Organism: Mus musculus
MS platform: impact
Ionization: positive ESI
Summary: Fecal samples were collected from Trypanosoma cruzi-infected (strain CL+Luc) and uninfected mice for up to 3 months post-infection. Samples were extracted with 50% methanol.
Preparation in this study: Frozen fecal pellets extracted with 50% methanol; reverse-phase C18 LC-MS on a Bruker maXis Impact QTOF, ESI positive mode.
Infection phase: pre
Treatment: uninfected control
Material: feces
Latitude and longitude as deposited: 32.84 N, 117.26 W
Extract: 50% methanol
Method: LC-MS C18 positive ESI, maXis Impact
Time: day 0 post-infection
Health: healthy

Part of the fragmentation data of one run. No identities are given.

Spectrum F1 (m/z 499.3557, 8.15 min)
# | MZ | Int.
---: | ---: | ---:
1 | 321.282 | 80
2 | 441.219 | 166
3 | 481.329 | 319
4 | 482.336 | 107
5 | 483.342 | 106
6 | 497.280 | 999
7 | 497.325 | 439
8 | 497.359 | 647

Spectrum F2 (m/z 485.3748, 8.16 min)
# | MZ | Int.
---: | ---: | ---:
1 | 321.280 | 263
2 | 322.283 | 36
3 | 399.326 | 51
4 | 482.370 | 49
5 | 483.382 | 999

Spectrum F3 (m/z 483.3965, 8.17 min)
# | MZ | Int.
---: | ---: | ---:
1 | 165.095 | 46
2 | 321.279 | 945
3 | 322.286 | 171
4 | 331.265 | 71
5 | 399.323 | 192
6 | 400.324 | 69
7 | 453.370 | 47
8 | 465.372 | 74
9 | 480.316 | 215
10 | 481.367 | 999

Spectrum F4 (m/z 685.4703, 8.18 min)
# | MZ | Int.
---: | ---: | ---:
1 | 87.049 | 422
2 | 99.084 | 306
3 | 103.044 | 341
4 | 108.090 | 290
5 | 115.079 | 344
6 | 117.095 | 999
7 | 157.125 | 272
8 | 175.137 | 565
9 | 419.225 | 250
10 | 683.491 | 268

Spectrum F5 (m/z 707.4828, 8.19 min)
# | MZ | Int.
---: | ---: | ---:
1 | 87.050 | 269
2 | 99.086 | 325
3 | 108.090 | 234
4 | 115.080 | 281
5 | 117.095 | 999
6 | 131.075 | 229
7 | 157.107 | 307
8 | 175.137 | 708
9 | 184.076 | 453
10 | 233.180 | 292

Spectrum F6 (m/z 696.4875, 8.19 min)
# | MZ | Int.
---: | ---: | ---:
1 | 103.044 | 579
2 | 117.095 | 999
3 | 131.075 | 452
4 | 175.137 | 395
5 | 405.210 | 509
6 | 463.252 | 509
7 | 521.295 | 572
8 | 579.340 | 377
9 | 637.381 | 433
10 | 693.440 | 753

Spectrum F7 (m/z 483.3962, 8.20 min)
# | MZ | Int.
---: | ---: | ---:
1 | 187.040 | 66
2 | 194.132 | 27
3 | 321.280 | 999
4 | 322.282 | 202
5 | 453.371 | 161
6 | 454.376 | 67
7 | 466.382 | 24
8 | 480.316 | 59
9 | 481.271 | 63
10 | 481.365 | 420

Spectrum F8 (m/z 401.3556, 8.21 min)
# | MZ | Int.
---: | ---: | ---:
1 | 97.069 | 571
2 | 109.069 | 999
3 | 123.084 | 158
4 | 135.121 | 108
5 | 161.137 | 90
6 | 177.131 | 91
7 | 299.240 | 164
8 | 365.322 | 88
9 | 383.333 | 333
10 | 384.336 | 85

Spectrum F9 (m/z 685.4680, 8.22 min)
# | MZ | Int.
---: | ---: | ---:
1 | 87.049 | 423
2 | 103.043 | 572
3 | 108.090 | 655
4 | 115.079 | 433
5 | 117.096 | 999
6 | 157.110 | 451
7 | 157.126 | 728
8 | 175.138 | 867
9 | 233.176 | 440
10 | 656.441 | 423

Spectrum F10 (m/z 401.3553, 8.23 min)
# | MZ | Int.
---: | ---: | ---:
1 | 95.091 | 94
2 | 97.069 | 625
3 | 109.069 | 999
4 | 109.105 | 88
5 | 123.085 | 173
6 | 135.121 | 101
7 | 147.121 | 91
8 | 177.131 | 93
9 | 299.240 | 160
10 | 383.333 | 244

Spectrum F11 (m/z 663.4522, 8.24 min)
# | MZ | Int.
---: | ---: | ---:
1 | 87.049 | 229
2 | 99.086 | 252
3 | 108.088 | 224
4 | 115.081 | 243
5 | 117.096 | 999
6 | 157.126 | 335
7 | 175.137 | 532
8 | 660.447 | 512
9 | 661.363 | 474
10 | 661.460 | 965

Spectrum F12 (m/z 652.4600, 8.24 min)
# | MZ | Int.
---: | ---: | ---:
1 | 103.044 | 756
2 | 117.094 | 999
3 | 217.124 | 521
4 | 375.200 | 596
5 | 433.241 | 806
6 | 491.286 | 587
7 | 549.331 | 545
8 | 607.366 | 423
9 | 649.429 | 432
10 | 650.443 | 464

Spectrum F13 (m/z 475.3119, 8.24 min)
# | MZ | Int.
---: | ---: | ---:
1 | 121.106 | 81
2 | 165.097 | 71
3 | 251.049 | 797
4 | 252.052 | 150
5 | 307.112 | 999
6 | 308.115 | 140
7 | 322.312 | 68
8 | 363.174 | 884
9 | 364.180 | 213
10 | 419.232 | 99

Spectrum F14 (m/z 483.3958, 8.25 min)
# | MZ | Int.
---: | ---: | ---:
1 | 121.106 | 65
2 | 321.277 | 166
3 | 480.320 | 64
4 | 481.254 | 70
5 | 481.364 | 999

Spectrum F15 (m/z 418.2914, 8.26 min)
# | MZ | Int.
---: | ---: | ---:
1 | 97.071 | 58
2 | 106.069 | 906
3 | 107.073 | 65
4 | 118.070 | 50
5 | 123.048 | 85
6 | 130.071 | 64
7 | 366.281 | 92
8 | 367.278 | 48
9 | 384.292 | 999
10 | 385.297 | 308

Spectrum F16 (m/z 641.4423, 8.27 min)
# | MZ | Int.
---: | ---: | ---:
1 | 117.096 | 999
2 | 137.110 | 333
3 | 175.135 | 758
4 | 233.178 | 330
5 | 389.255 | 445
6 | 447.276 | 330
7 | 581.378 | 333
8 | 612.417 | 695
9 | 612.920 | 732
10 | 613.421 | 322

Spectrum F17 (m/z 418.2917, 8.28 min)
# | MZ | Int.
---: | ---: | ---:
1 | 106.070 | 999
2 | 107.073 | 84
3 | 109.068 | 184
4 | 118.069 | 60
5 | 130.070 | 75
6 | 146.100 | 64
7 | 161.138 | 57
8 | 366.280 | 78
9 | 384.292 | 762
10 | 385.295 | 175

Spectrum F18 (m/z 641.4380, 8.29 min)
# | MZ | Int.
---: | ---: | ---:
1 | 89.064 | 523
2 | 117.095 | 685
3 | 157.126 | 410
4 | 175.135 | 999
5 | 389.216 | 655
6 | 389.243 | 432
7 | 447.291 | 468
8 | 505.304 | 460
9 | 612.416 | 895
10 | 612.920 | 620

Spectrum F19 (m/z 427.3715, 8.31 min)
# | MZ | Int.
---: | ---: | ---:
1 | 137.100 | 43
2 | 149.100 | 121
3 | 163.115 | 83
4 | 165.095 | 999
5 | 166.098 | 115
6 | 177.095 | 112
7 | 191.110 | 125
8 | 203.111 | 84
9 | 205.125 | 141
10 | 219.142 | 44

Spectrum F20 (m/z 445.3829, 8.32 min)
# | MZ | Int.
---: | ---: | ---:
1 | 149.099 | 152
2 | 163.115 | 92
3 | 165.095 | 999
4 | 166.098 | 124
5 | 177.094 | 131
6 | 191.110 | 137
7 | 203.110 | 99
8 | 205.126 | 197
9 | 231.141 | 75
10 | 427.358 | 106

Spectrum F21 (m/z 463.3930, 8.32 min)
# | MZ | Int.
---: | ---: | ---:
1 | 149.100 | 121
2 | 163.116 | 86
3 | 165.095 | 999
4 | 166.099 | 121
5 | 177.095 | 134
6 | 191.110 | 120
7 | 203.110 | 96
8 | 205.125 | 214
9 | 219.142 | 86
10 | 427.359 | 248

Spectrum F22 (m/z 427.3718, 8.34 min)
# | MZ | Int.
---: | ---: | ---:
1 | 149.100 | 128
2 | 163.116 | 95
3 | 165.095 | 999
4 | 166.098 | 113
5 | 175.115 | 53
6 | 177.095 | 162
7 | 191.110 | 119
8 | 203.111 | 77
9 | 205.126 | 165
10 | 219.141 | 65

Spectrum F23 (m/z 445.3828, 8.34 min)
# | MZ | Int.
---: | ---: | ---:
1 | 149.100 | 147
2 | 163.116 | 102
3 | 165.095 | 999
4 | 166.098 | 97
5 | 177.094 | 179
6 | 189.096 | 87
7 | 191.112 | 138
8 | 203.110 | 116
9 | 205.124 | 197
10 | 231.138 | 93

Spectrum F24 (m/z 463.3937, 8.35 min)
# | MZ | Int.
---: | ---: | ---:
1 | 149.100 | 142
2 | 163.115 | 87
3 | 165.095 | 999
4 | 166.098 | 109
5 | 177.094 | 109
6 | 191.110 | 116
7 | 203.109 | 80
8 | 205.125 | 192
9 | 231.140 | 92
10 | 427.359 | 219

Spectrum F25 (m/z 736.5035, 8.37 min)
# | MZ | Int.
---: | ---: | ---:
1 | 87.050 | 255
2 | 99.085 | 270
3 | 115.079 | 238
4 | 117.095 | 999
5 | 175.136 | 478
6 | 233.176 | 245
7 | 389.257 | 308
8 | 447.294 | 437
9 | 467.308 | 294
10 | 505.334 | 248

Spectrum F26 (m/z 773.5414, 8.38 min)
# | MZ | Int.
---: | ---: | ---:
1 | 87.049 | 268
2 | 117.095 | 999
3 | 131.075 | 300
4 | 133.089 | 265
5 | 157.126 | 283
6 | 175.137 | 647
7 | 186.128 | 424
8 | 389.255 | 262
9 | 711.447 | 257
10 | 769.498 | 295

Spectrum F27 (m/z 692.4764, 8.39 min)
# | MZ | Int.
---: | ---: | ---:
1 | 99.086 | 457
2 | 108.091 | 537
3 | 115.079 | 508
4 | 117.095 | 999
5 | 157.125 | 466
6 | 175.137 | 924
7 | 233.177 | 575
8 | 375.203 | 411
9 | 389.248 | 362
10 | 663.446 | 464

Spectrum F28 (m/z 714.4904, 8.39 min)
# | MZ | Int.
---: | ---: | ---:
1 | 108.091 | 396
2 | 115.079 | 294
3 | 117.095 | 999
4 | 157.126 | 427
5 | 175.137 | 508
6 | 233.180 | 317
7 | 306.285 | 319
8 | 389.248 | 278
9 | 447.293 | 379
10 | 685.464 | 317

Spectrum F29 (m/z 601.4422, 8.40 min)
# | MZ | Int.
---: | ---: | ---:
1 | 99.084 | 353
2 | 117.096 | 981
3 | 175.137 | 526
4 | 233.178 | 417
5 | 331.210 | 364
6 | 371.245 | 346
7 | 389.251 | 890
8 | 447.294 | 999
9 | 505.337 | 821
10 | 563.380 | 556

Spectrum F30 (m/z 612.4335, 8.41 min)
# | MZ | Int.
---: | ---: | ---:
1 | 117.094 | 622
2 | 173.097 | 771
3 | 175.135 | 377
4 | 389.254 | 444
5 | 447.295 | 404
6 | 485.359 | 213
7 | 505.334 | 350
8 | 563.379 | 268
9 | 609.341 | 999
10 | 610.346 | 573

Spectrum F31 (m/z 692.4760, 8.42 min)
# | MZ | Int.
---: | ---: | ---:
1 | 87.048 | 532
2 | 99.085 | 425
3 | 103.043 | 474
4 | 108.090 | 569
5 | 117.096 | 922
6 | 157.124 | 520
7 | 175.137 | 999
8 | 485.366 | 488
9 | 491.286 | 455
10 | 689.430 | 462

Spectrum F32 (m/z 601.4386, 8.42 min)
# | MZ | Int.
---: | ---: | ---:
1 | 99.086 | 185
2 | 117.095 | 420
3 | 140.073 | 999
4 | 175.136 | 343
5 | 313.195 | 187
6 | 389.252 | 578
7 | 447.296 | 401
8 | 505.338 | 429
9 | 563.381 | 300
10 | 599.427 | 193

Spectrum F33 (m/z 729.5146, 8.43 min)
# | MZ | Int.
---: | ---: | ---:
1 | 99.085 | 153
2 | 108.090 | 216
3 | 115.080 | 127
4 | 117.095 | 305
5 | 137.111 | 217
6 | 157.125 | 182
7 | 175.137 | 271
8 | 306.282 | 999
9 | 307.283 | 170
10 | 389.251 | 134

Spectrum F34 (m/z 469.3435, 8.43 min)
# | MZ | Int.
---: | ---: | ---:
1 | 176.077 | 21
2 | 187.041 | 999
3 | 188.045 | 101
4 | 205.052 | 82

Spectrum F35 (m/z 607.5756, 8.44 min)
# | MZ | Int.
---: | ---: | ---:
1 | 109.106 | 114
2 | 149.137 | 151
3 | 163.152 | 104
4 | 189.167 | 126
5 | 203.182 | 137
6 | 205.198 | 124
7 | 257.229 | 122
8 | 285.260 | 153
9 | 369.353 | 999
10 | 370.358 | 294

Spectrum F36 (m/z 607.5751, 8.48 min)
# | MZ | Int.
---: | ---: | ---:
1 | 109.105 | 140
2 | 121.105 | 194
3 | 135.121 | 158
4 | 163.152 | 168
5 | 189.166 | 133
6 | 203.183 | 135
7 | 205.199 | 135
8 | 285.263 | 148
9 | 369.354 | 999
10 | 370.357 | 222

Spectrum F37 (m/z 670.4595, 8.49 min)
# | MZ | Int.
---: | ---: | ---:
1 | 99.085 | 567
2 | 117.096 | 999
3 | 157.106 | 384
4 | 157.126 | 377
5 | 175.138 | 704
6 | 535.344 | 402
7 | 610.072 | 498
8 | 610.408 | 555
9 | 621.391 | 412
10 | 641.440 | 642

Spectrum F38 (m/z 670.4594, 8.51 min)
# | MZ | Int.
---: | ---: | ---:
1 | 117.096 | 608
2 | 132.104 | 439
3 | 175.135 | 617
4 | 593.384 | 442
5 | 610.077 | 684
6 | 610.407 | 999
7 | 610.752 | 484
8 | 641.444 | 575
9 | 641.942 | 875
10 | 667.495 | 436

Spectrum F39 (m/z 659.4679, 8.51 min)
# | MZ | Int.
---: | ---: | ---:
1 | 117.058 | 458
2 | 117.094 | 628
3 | 133.090 | 434
4 | 157.128 | 449
5 | 175.139 | 950
6 | 389.222 | 831
7 | 447.258 | 999
8 | 448.265 | 487
9 | 505.303 | 845
10 | 563.336 | 440

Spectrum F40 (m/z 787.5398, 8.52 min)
# | MZ | Int.
---: | ---: | ---:
1 | 99.086 | 334
2 | 108.090 | 350
3 | 115.079 | 459
4 | 117.095 | 999
5 | 133.093 | 332
6 | 157.126 | 412
7 | 175.138 | 656
8 | 233.179 | 505
9 | 389.251 | 341
10 | 447.296 | 367

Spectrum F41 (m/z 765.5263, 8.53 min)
# | MZ | Int.
---: | ---: | ---:
1 | 87.049 | 324
2 | 99.084 | 300
3 | 108.090 | 348
4 | 115.081 | 293
5 | 117.096 | 999
6 | 157.127 | 274
7 | 175.136 | 618
8 | 233.180 | 287
9 | 447.293 | 275
10 | 763.551 | 328

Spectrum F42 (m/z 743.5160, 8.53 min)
# | MZ | Int.
---: | ---: | ---:
1 | 87.048 | 328
2 | 108.091 | 488
3 | 115.080 | 490
4 | 117.095 | 999
5 | 137.111 | 377
6 | 157.127 | 456
7 | 175.137 | 864
8 | 186.128 | 266
9 | 233.177 | 362
10 | 621.416 | 271

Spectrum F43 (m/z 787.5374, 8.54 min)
# | MZ | Int.
---: | ---: | ---:
1 | 99.085 | 334
2 | 108.089 | 214
3 | 115.079 | 331
4 | 117.095 | 999
5 | 133.088 | 218
6 | 157.126 | 271
7 | 175.136 | 608
8 | 186.128 | 202
9 | 233.176 | 312
10 | 389.253 | 332

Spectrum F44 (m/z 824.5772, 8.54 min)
# | MZ | Int.
---: | ---: | ---:
1 | 99.086 | 369
2 | 117.095 | 999
3 | 157.108 | 306
4 | 175.138 | 505
5 | 233.177 | 323
6 | 349.186 | 270
7 | 425.338 | 376
8 | 447.290 | 263
9 | 755.476 | 301
10 | 822.897 | 301

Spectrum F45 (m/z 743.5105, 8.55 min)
# | MZ | Int.
---: | ---: | ---:
1 | 87.049 | 475
2 | 99.086 | 572
3 | 108.091 | 876
4 | 115.080 | 583
5 | 117.094 | 999
6 | 131.076 | 303
7 | 137.111 | 405
8 | 157.127 | 573
9 | 175.136 | 778
10 | 447.293 | 467

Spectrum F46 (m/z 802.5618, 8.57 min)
# | MZ | Int.
---: | ---: | ---:
1 | 87.049 | 323
2 | 117.095 | 695
3 | 133.090 | 441
4 | 157.126 | 421
5 | 175.136 | 999
6 | 186.129 | 396
7 | 233.177 | 567
8 | 447.296 | 455
9 | 653.413 | 323
10 | 769.489 | 390

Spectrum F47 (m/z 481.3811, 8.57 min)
# | MZ | Int.
---: | ---: | ---:
1 | 109.105 | 325
2 | 165.094 | 999
3 | 190.090 | 587
4 | 479.306 | 433

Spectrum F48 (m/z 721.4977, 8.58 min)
# | MZ | Int.
---: | ---: | ---:
1 | 87.048 | 328
2 | 108.090 | 334
3 | 115.081 | 451
4 | 117.094 | 897
5 | 137.111 | 301
6 | 157.125 | 374
7 | 175.136 | 999
8 | 233.178 | 398
9 | 718.467 | 411
10 | 719.525 | 485

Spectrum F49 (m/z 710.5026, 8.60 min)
# | MZ | Int.
---: | ---: | ---:
1 | 117.096 | 856
2 | 161.084 | 421
3 | 175.136 | 999
4 | 433.244 | 657
5 | 491.287 | 408
6 | 607.371 | 610
7 | 665.414 | 554
8 | 707.476 | 986
9 | 707.979 | 788
10 | 708.473 | 540

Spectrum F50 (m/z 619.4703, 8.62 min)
# | MZ | Int.
---: | ---: | ---:
1 | 87.049 | 311
2 | 99.086 | 193
3 | 117.096 | 340
4 | 157.127 | 180
5 | 175.138 | 274
6 | 475.992 | 231
7 | 477.992 | 324
8 | 540.007 | 999
9 | 558.018 | 330
10 | 617.442 | 182

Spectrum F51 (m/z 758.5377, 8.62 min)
# | MZ | Int.
---: | ---: | ---:
1 | 87.050 | 314
2 | 99.085 | 336
3 | 108.090 | 234
4 | 115.080 | 425
5 | 117.095 | 999
6 | 157.124 | 399
7 | 175.136 | 429
8 | 447.292 | 289
9 | 681.448 | 248
10 | 756.808 | 230

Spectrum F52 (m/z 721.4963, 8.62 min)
# | MZ | Int.
---: | ---: | ---:
1 | 99.086 | 384
2 | 108.090 | 340
3 | 115.080 | 375
4 | 117.095 | 999
5 | 157.127 | 429
6 | 175.137 | 624
7 | 233.176 | 333
8 | 389.251 | 235
9 | 718.450 | 322
10 | 719.516 | 405

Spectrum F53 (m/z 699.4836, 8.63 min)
# | MZ | Int.
---: | ---: | ---:
1 | 115.078 | 296
2 | 117.095 | 999
3 | 133.090 | 498
4 | 157.126 | 385
5 | 175.136 | 404
6 | 233.181 | 282
7 | 306.277 | 612
8 | 639.764 | 412
9 | 670.463 | 326
10 | 697.089 | 460

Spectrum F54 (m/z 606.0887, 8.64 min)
# | MZ | Int.
---: | ---: | ---:
1 | 117.096 | 945
2 | 133.088 | 464
3 | 157.128 | 521
4 | 175.136 | 396
5 | 369.354 | 999
6 | 389.251 | 439
7 | 447.290 | 639
8 | 539.302 | 407
9 | 597.348 | 388
10 | 604.389 | 515

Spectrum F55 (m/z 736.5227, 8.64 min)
# | MZ | Int.
---: | ---: | ---:
1 | 99.086 | 378
2 | 115.079 | 450
3 | 117.094 | 999
4 | 157.127 | 481
5 | 175.137 | 855
6 | 389.251 | 528
7 | 438.290 | 690
8 | 447.295 | 652
9 | 467.310 | 644
10 | 496.329 | 420

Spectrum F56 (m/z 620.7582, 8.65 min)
# | MZ | Int.
---: | ---: | ---:
1 | 117.096 | 224
2 | 133.092 | 125
3 | 175.135 | 217
4 | 393.970 | 238
5 | 413.977 | 134
6 | 455.989 | 137
7 | 475.990 | 160
8 | 477.989 | 357
9 | 540.009 | 999
10 | 558.019 | 388

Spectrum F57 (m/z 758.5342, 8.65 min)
# | MZ | Int.
---: | ---: | ---:
1 | 108.089 | 360
2 | 117.096 | 999
3 | 131.077 | 390
4 | 133.092 | 423
5 | 157.105 | 453
6 | 157.126 | 426
7 | 175.137 | 680
8 | 447.289 | 740
9 | 739.478 | 407
10 | 756.813 | 360

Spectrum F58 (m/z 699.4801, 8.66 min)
# | MZ | Int.
---: | ---: | ---:
1 | 117.095 | 999
2 | 157.125 | 451
3 | 175.137 | 601
4 | 313.200 | 419
5 | 447.293 | 479
6 | 505.321 | 417
7 | 644.433 | 451
8 | 670.457 | 720
9 | 670.958 | 502
10 | 697.426 | 864

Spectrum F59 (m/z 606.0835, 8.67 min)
# | MZ | Int.
---: | ---: | ---:
1 | 117.095 | 757
2 | 133.090 | 598
3 | 157.126 | 451
4 | 175.136 | 555
5 | 389.252 | 999
6 | 447.299 | 585
7 | 505.342 | 739
8 | 603.389 | 580
9 | 604.354 | 451
10 | 604.388 | 563

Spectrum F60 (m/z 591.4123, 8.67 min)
# | MZ | Int.
---: | ---: | ---:
1 | 87.049 | 624
2 | 117.096 | 999
3 | 175.135 | 937
4 | 233.181 | 675
5 | 389.253 | 910
6 | 437.237 | 702
7 | 447.296 | 910
8 | 505.330 | 669
9 | 553.320 | 767
10 | 589.708 | 577
